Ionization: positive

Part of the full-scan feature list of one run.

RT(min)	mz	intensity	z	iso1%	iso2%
2.60	344.091	5.4e1	-	-	-
2.60	338.107	4.8e1	-	-	-
2.60	128.957	2.5e1	-	-	-
2.61	368.105	6.9e1	-	-	-
2.61	113.967	5.1e1	-	-	-
2.62	141.961	5.5e1	-	-	-
2.62	504.228	2.4e1	-	-	-
2.63	295.137	2.8e1	-	-	-
2.64	169.054	3.3e1	-	-	-
2.64	384.020	2.4e1	-	-	-
2.65	155.035	3.0e1	-	-	-
2.65	137.027	1.7e1	-	-	-
2.66	382.177	5.3e1	-	-	-
2.66	249.129	5.0e1	-	-	-
2.66	132.104	3.3e1	-	-	-
2.66	130.970	4.3e1	-	-	-
2.66	195.127	3.4e1	-	-	-
2.67	171.070	1.9e1	-	-	-
2.68	111.022	2.0e1	-	-	-
2.71	202.114	7.4e1	-	-	-
2.71	242.105	5.1e1	-	-	-
2.71	141.960	4.8e1	-	-	-
2.71	492.149	4.4e1	-	-	-
2.71	304.190	2.0e1	-	-	-
2.71	128.957	3.2e1	-	-	-
2.72	173.131	4.2e1	-	-	-
2.72	132.103	2.6e1	-	-	-
2.75	360.219	3.1e1	-	-	-
2.76	228.138	1.5e1	-	-	-
2.77	246.147	5.9e1	-	-	-
2.77	331.002	5.0e1	-	-	-
2.77	171.035	2.3e1	-	-	-
2.78	260.164	7.1e1	-	-	-
2.78	322.220	6.0e1	-	-	-
2.78	159.028	5.9e1	-	-	-
2.78	243.139	4.5e1	-	-	-
2.78	343.215	2.7e1	-	-	-
2.81	102.096	1.6e1	-	-	-
2.82	186.962	2.3e1	-	-	-
2.82	346.207	2.4e1	-	-	-
2.83	447.224	1.8e1	-	-	-
2.84	231.972	2.0e1	-	-	-
2.85	159.032	6.7e1	-	-	-
2.85	132.104	5.2e1	-	-	-
2.85	526.030	2.8e1	-	-	-
2.85	102.091	1.5e1	-	-	-
2.89	360.216	3.6e1	-	-	-
2.89	111.021	2.2e1	-	-	-
2.90	363.171	5.5e1	-	-	-
2.93	335.119	7.5e1	-	-	-
2.93	342.217	6.1e1	-	-	-
2.93	135.104	3.9e1	-	-	-
2.93	132.101	1.4e1	-	-	-
2.94	130.969	4.5e1	-	-	-
2.94	229.156	3.9e1	-	-	-
2.94	168.070	3.2e1	-	-	-
2.94	155.002	1.8e1	-	-	-
2.95	332.226	4.5e1	-	-	-
2.95	116.073	1.6e1	-	-	-
2.95	302.210	1.6e1	-	-	-
2.96	359.233	3.8e1	-	-	-
2.99	235.070	2.8e1	-	-	-
2.99	374.301	1.8e1	-	-	-
2.99	186.960	2.2e1	-	-	-
2.99	158.008	1.6e1	-	-	-
3.00	128.954	3.7e1	-	-	-
3.01	146.065	3.9e1	-	-	-
3.02	375.194	2.1e1	-	-	-
3.02	458.267	1.4e1	-	-	-
3.05	186.965	2.1e1	-	-	-
3.06	158.006	1.4e1	-	-	-
3.08	331.200	2.2e1	-	-	-
3.11	348.182	2.1e1	-	-	-
3.12	759.186	1.9e1	-	-	-
3.12	394.177	1.4e1	-	-	-
3.14	450.203	7.3e1	-	-	-
3.15	332.184	3.6e1	-	-	-
3.15	158.965	7.0e1	-	-	-
3.15	141.962	5.4e1	-	-	-
3.17	186.957	1.7e1	-	-	-
3.19	223.111	5.2e1	-	-	-
3.20	146.065	5.8e1	-	-	-
3.20	303.150	2.5e1	-	-	-
3.20	209.096	3.4e1	-	-	-
3.20	326.210	1.5e1	-	-	-
3.21	249.081	5.9e1	-	-	-
3.21	207.073	5.4e1	-	-	-
3.21	102.093	2.2e1	-	-	-
3.22	406.143	5.7e1	-	-	-
3.23	420.144	4.2e1	-	-	-
3.23	788.199	2.0e1	-	-	-
3.25	599.168	4.2e1	-	-	-
3.25	166.090	2.2e1	-	-	-
3.25	115.076	1.6e1	-	-	-
3.26	596.132	2.6e1	-	-	-
3.26	111.022	2.5e1	-	-	-
3.27	167.077	1.6e1	-	-	-
3.27	158.006	1.4e1	-	-	-
3.28	342.217	3.0e1	-	-	-
3.29	128.957	3.8e1	-	-	-
3.30	374.234	5.8e1	-	-	-
3.31	339.093	1.9e1	-	-	-
3.31	171.072	6.3e1	-	-	-
3.31	383.100	4.2e1	-	-	-
3.32	195.065	2.5e1	-	-	-
3.34	757.229	4.1e1	-	-	-
3.34	605.194	1.9e1	-	-	-
3.36	263.150	3.1e1	-	-	-
3.37	600.172	3.4e1	1	39	-
3.37	916.233	2.8e1	-	-	-
3.37	163.099	1.9e1	-	-	-
3.38	581.155	7.4e1	-	-	-
3.38	113.965	5.2e1	-	-	-
3.38	563.154	2.4e1	-	-	-
3.39	661.123	4.3e1	-	-	-
3.40	552.270	7.6e1	-	-	-
3.40	743.225	3.3e1	-	-	-
3.40	111.019	2.4e1	-	-	-
3.41	568.133	2.5e1	-	-	-
3.42	259.115	4.5e1	-	-	-
3.42	128.956	3.5e1	-	-	-
3.42	449.170	3.5e1	-	-	-
3.45	113.967	5.7e1	-	-	-
3.47	130.970	3.9e1	-	-	-
3.47	316.221	3.8e1	-	-	-
3.48	111.985	1.4e1	-	-	-
3.48	128.954	3.2e1	-	-	-
3.48	162.025	2.1e1	-	-	-
3.48	158.010	1.6e1	-	-	-
3.49	473.284	2.7e1	-	-	-
3.49	382.251	1.5e1	-	-	-
3.50	374.236	5.9e1	-	-	-
3.50	141.962	4.7e1	-	-	-
3.51	158.964	7.3e1	-	-	-
3.51	259.116	4.0e1	-	-	-
3.51	433.239	3.6e1	-	-	-
3.51	344.189	1.9e1	-	-	-
3.52	155.003	1.6e1	-	-	-
3.53	530.018	3.0e1	-	-	-
3.55	117.093	6.1e1	-	-	-
3.55	334.044	5.9e1	-	-	-
3.55	127.078	5.4e1	-	-	-
3.55	163.100	4.3e1	-	-	-
3.55	437.194	2.3e1	-	-	-
3.56	743.219	6.1e1	-	-	-
3.56	556.283	2.0e1	-	-	-
3.59	111.023	2.5e1	-	-	-
3.59	1183.302	1.7e1	-	-	-
3.59	645.122	1.6e1	-	-	-
3.60	608.120	7.3e1	-	-	-
3.60	614.151	6.7e1	-	-	-
3.60	1214.218	6.5e1	-	-	-
3.60	607.617	5.0e1	-	-	-
3.60	597.149	4.4e1	-	-	-
3.60	1327.169	1.5e1	-	-	-
3.61	635.079	3.7e1	-	-	-
3.62	680.079	3.4e1	-	-	-
3.64	128.957	3.9e1	-	-	-
3.67	444.225	7.5e1	-	-	-
3.68	293.122	6.1e1	-	-	-
3.69	186.960	2.4e1	-	-	-
3.70	773.226	6.2e1	-	-	-
3.72	438.211	4.3e1	-	-	-
3.72	616.269	3.4e1	-	-	-
3.72	111.021	3.1e1	-	-	-
3.73	141.961	4.7e1	-	-	-
3.73	130.968	4.6e1	-	-	-
3.73	420.259	2.7e1	-	-	-
3.74	727.216	3.5e1	-	-	-
3.74	111.987	1.4e1	-	-	-
3.75	747.824	1.6e1	-	-	-
3.75	158.964	6.9e1	-	-	-
3.76	245.190	5.8e1	-	-	-
3.77	407.176	4.1e1	-	-	-
3.78	603.147	5.0e1	-	-	-
3.79	360.218	3.2e1	-	-	-
3.79	345.225	2.0e1	-	-	-
3.80	584.357	6.6e1	-	-	-
3.80	1794.375	5.0e1	-	-	-
3.80	1795.409	5.0e1	-	-	-
3.80	461.114	3.6e1	-	-	-
3.80	1194.311	1.9e1	-	-	-
3.80	1775.488	1.8e1	-	-	-
3.81	596.161	4.2e1	-	-	-
3.81	1773.438	3.9e1	-	-	-
3.81	318.208	3.5e1	-	-	-
3.81	1797.384	2.4e1	-	-	-
3.81	187.107	1.9e1	-	-	-
3.81	682.083	1.7e1	-	-	-
3.81	1184.292	1.6e1	-	-	-
3.81	608.118	6.6e1	2	61	-
3.81	614.157	5.9e1	1	32	-
3.81	598.152	2.9e1	-	-	-
3.82	680.084	5.6e1	-	-	-
3.82	635.083	4.1e1	-	-	-
3.82	1212.202	1.8e1	-	-	-
3.82	683.113	1.5e1	-	-	-
3.83	177.058	2.4e1	-	-	-
3.84	634.066	4.8e1	-	-	-
3.85	338.551	3.0e1	-	-	-
